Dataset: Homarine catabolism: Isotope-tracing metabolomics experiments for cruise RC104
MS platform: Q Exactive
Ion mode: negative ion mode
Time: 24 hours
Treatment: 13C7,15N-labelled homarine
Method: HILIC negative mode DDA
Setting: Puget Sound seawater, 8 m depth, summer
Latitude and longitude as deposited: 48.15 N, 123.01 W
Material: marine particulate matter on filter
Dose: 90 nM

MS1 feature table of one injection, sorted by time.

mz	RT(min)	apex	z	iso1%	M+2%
172.957	6.51	3.7e4	-	-	-
184.961	6.51	1.2e4	-	-	-
212.055	6.53	1.0e5	-	-	-
273.917	6.53	1.4e4	-	-	-
104.927	6.56	3.3e4	-	-	-
61.016	6.56	2.0e4	-	-	-
107.933	6.58	2.6e4	-	-	-
61.986	6.60	8.5e4	-	-	-
251.032	6.62	1.5e4	-	-	-
212.094	6.64	8.9e4	-	-	-
131.035	6.66	4.5e4	-	-	-
173.083	6.66	1.5e4	-	-	-
141.000	6.68	7.2e4	1	13	-
101.034	6.68	1.4e4	-	-	-
164.071	6.70	5.0e4	-	-	-
212.123	6.70	2.0e4	-	-	-
61.016	6.70	1.9e4	-	-	-
94.973	6.70	1.3e4	-	-	-
182.963	6.73	2.7e4	-	-	-
135.030	6.73	1.7e4	-	-	-
61.026	6.73	1.6e4	-	-	-
134.972	6.75	2.4e4	-	-	-
79.956	6.77	2.1e4	-	-	-
172.121	6.77	1.9e4	-	-	-
182.930	6.77	1.6e4	-	-	-
61.026	6.77	1.4e4	-	-	-
179.958	6.79	3.3e4	-	-	-
133.051	6.79	3.2e4	-	-	-
136.862	6.79	1.9e4	-	-	-
144.056	6.79	1.9e4	-	-	-
236.124	6.79	1.5e4	-	-	-
200.944	6.82	1.7e4	-	-	-
145.051	6.84	5.5e4	-	-	-
96.975	6.84	3.6e4	-	-	-
108.019	6.84	2.0e4	-	-	-
240.937	6.84	1.7e4	-	-	-
61.115	6.85	1.1e5	-	-	-
310.878	6.85	1.4e4	-	-	-
158.955	6.87	1.3e4	-	-	-
61.004	6.90	1.5e4	-	-	-
137.904	6.92	1.3e4	-	-	-
127.896	6.94	1.6e4	-	-	-
61.016	6.96	1.6e4	-	-	-
117.055	6.96	1.5e4	-	-	-
61.036	6.98	3.8e4	-	-	-
136.862	6.98	2.3e4	-	-	-
87.008	6.98	1.9e4	-	-	-
198.954	6.98	1.6e4	-	-	-
212.362	6.98	1.2e4	-	-	-
61.115	7.00	1.1e5	-	-	-
211.279	7.00	5.4e4	-	-	-
273.917	7.00	1.8e4	-	-	-
148.051	7.03	6.3e4	-	-	-
122.035	7.03	4.6e4	-	-	-
125.899	7.03	3.2e4	-	-	-
173.082	7.03	1.8e4	-	-	-
133.040	7.03	1.7e4	-	-	-
61.000	7.04	9.6e4	-	-	-
207.945	7.04	3.0e4	-	-	-
61.014	7.04	1.7e4	-	-	-
61.004	7.04	1.3e4	-	-	-
105.045	7.07	8.9e4	-	-	-
136.051	7.07	6.6e4	-	-	-
133.051	7.07	6.5e4	-	-	-
131.035	7.07	6.3e4	-	-	-
157.051	7.07	6.1e4	-	-	-
171.067	7.07	6.0e4	-	-	-
134.035	7.07	5.8e4	-	-	-
121.051	7.07	5.5e4	-	-	-
97.039	7.07	5.4e4	-	-	-
150.066	7.07	5.3e4	-	-	-
147.067	7.07	4.7e4	-	-	-
159.067	7.07	4.2e4	-	-	-
118.040	7.07	4.2e4	-	-	-
135.030	7.07	3.6e4	-	-	-
108.055	7.07	3.2e4	-	-	-
96.055	7.07	3.0e4	-	-	-
134.071	7.07	2.9e4	-	-	-
149.046	7.07	2.7e4	-	-	-
189.077	7.07	2.5e4	-	-	-
110.043	7.07	1.7e4	-	-	-
133.059	7.07	1.4e4	-	-	-
101.034	7.07	1.3e4	-	-	-
202.073	7.07	1.3e4	-	-	-
61.115	7.09	7.6e4	-	-	-
113.034	7.09	1.6e4	-	-	-
289.891	7.09	1.4e4	-	-	-
87.044	7.11	6.4e4	-	-	-
211.062	7.11	1.5e4	-	-	-
167.931	7.11	1.5e4	-	-	-
184.007	7.14	1.4e4	-	-	-
61.001	7.16	1.1e5	-	-	-
105.935	7.16	4.8e4	-	-	-
140.985	7.16	2.5e4	-	-	-
61.001	7.20	8.6e4	-	-	-
157.051	7.20	3.5e4	-	-	-
310.877	7.20	1.7e4	-	-	-
120.056	7.22	6.9e4	-	-	-
131.035	7.22	4.8e4	-	-	-
211.280	7.22	3.8e4	-	-	-
165.077	7.22	1.6e4	-	-	-
179.957	7.22	1.3e4	-	-	-
96.976	7.24	6.3e4	-	-	-
121.051	7.24	4.8e4	-	-	-
152.001	7.24	4.3e4	-	-	-
133.051	7.24	4.1e4	-	-	-
61.002	7.24	1.9e4	-	-	-
164.082	7.24	1.4e4	-	-	-
158.955	7.24	1.3e4	-	-	-
157.086	7.24	1.3e4	-	-	-
228.932	7.26	6.9e4	-	-	-
107.024	7.26	3.4e4	-	-	-
114.018	7.26	2.5e4	-	-	-
61.026	7.26	1.6e4	-	-	-
74.023	7.26	1.3e4	-	-	-
199.010	7.28	6.1e4	-	-	-
163.062	7.28	4.8e4	-	-	-
159.886	7.28	3.0e4	-	-	-
139.974	7.28	2.1e4	-	-	-
66.009	7.28	2.0e4	-	-	-
76.987	7.28	1.6e4	-	-	-
127.050	7.28	1.6e4	-	-	-
119.060	7.28	1.6e4	-	-	-
161.082	7.28	1.5e4	-	-	-
69.008	7.28	1.3e4	-	-	-
98.948	7.31	5.0e4	-	-	-
159.067	7.31	4.6e4	-	-	-
101.023	7.31	2.0e4	-	-	-
118.941	7.33	1.7e4	-	-	-
212.123	7.33	1.5e4	-	-	-
117.055	7.33	1.5e4	-	-	-
334.896	7.33	1.3e4	-	-	-
244.905	7.35	2.4e4	-	-	-
138.019	7.35	2.0e4	-	-	-
199.037	7.35	1.9e4	-	-	-
283.130	7.37	7.4e4	1	21	-
198.078	7.37	2.6e4	-	-	-
262.907	7.37	1.8e4	-	-	-
61.004	7.37	1.6e4	-	-	-
199.010	7.40	8.5e4	-	-	-
136.862	7.40	3.7e4	-	-	-
186.078	7.40	3.5e4	-	-	-
104.927	7.40	3.5e4	-	-	-
152.001	7.40	3.3e4	-	-	-
61.016	7.40	3.1e4	-	-	-
220.992	7.40	2.0e4	-	-	-
251.032	7.40	1.9e4	-	-	-
182.931	7.40	1.8e4	-	-	-
248.973	7.40	1.3e4	-	-	-
204.913	7.42	4.4e4	-	-	-
294.903	7.42	2.4e4	-	-	-
212.055	7.46	8.9e4	-	-	-
92.928	7.46	1.7e4	-	-	-
135.066	7.48	1.5e4	-	-	-
95.984	7.48	1.2e4	-	-	-
211.279	7.50	4.2e4	-	-	-
111.019	7.50	2.5e4	-	-	-
212.026	7.50	1.9e4	-	-	-
88.039	7.52	8.9e4	-	-	-
272.019	7.52	2.2e4	-	-	-
250.036	7.52	1.8e4	-	-	-
312.011	7.52	1.3e4	-	-	-
128.034	7.57	2.2e4	-	-	-
130.086	7.61	7.4e4	-	-	-
166.957	7.61	5.3e4	-	-	-
105.935	7.61	5.2e4	-	-	-
61.017	7.61	2.2e4	-	-	-
211.067	7.61	1.5e4	-	-	-
161.884	7.61	1.4e4	-	-	-
119.016	7.61	1.4e4	-	-	-
206.046	7.63	3.3e4	-	-	-
74.023	7.65	2.2e4	-	-	-
145.970	7.65	1.6e4	-	-	-
117.091	7.65	1.3e4	-	-	-
119.034	7.65	1.3e4	-	-	-
120.056	7.69	1.0e5	-	-	-
82.029	7.69	9.5e4	-	-	-
131.035	7.69	9.5e4	-	-	-
134.035	7.69	9.5e4	-	-	-
123.055	7.69	8.6e4	-	-	-
121.051	7.69	8.2e4	-	-	-
136.051	7.69	8.2e4	-	-	-
130.040	7.69	7.7e4	-	-	-
150.066	7.69	7.6e4	-	-	-
163.062	7.69	7.2e4	-	-	-
171.067	7.69	6.3e4	-	-	-
86.023	7.69	6.2e4	-	-	-
133.051	7.69	6.2e4	-	-	-
118.040	7.69	6.0e4	-	-	-
157.051	7.69	5.8e4	-	-	-
124.050	7.69	5.7e4	-	-	-
110.035	7.69	5.7e4	-	-	-
122.035	7.69	5.6e4	-	-	-
211.279	7.69	5.6e4	-	-	-
159.067	7.69	5.4e4	-	-	-
186.078	7.69	4.9e4	-	-	-
162.066	7.69	4.8e4	-	-	-
138.066	7.69	4.6e4	-	-	-
147.067	7.69	4.5e4	-	-	-
144.056	7.69	4.1e4	-	-	-
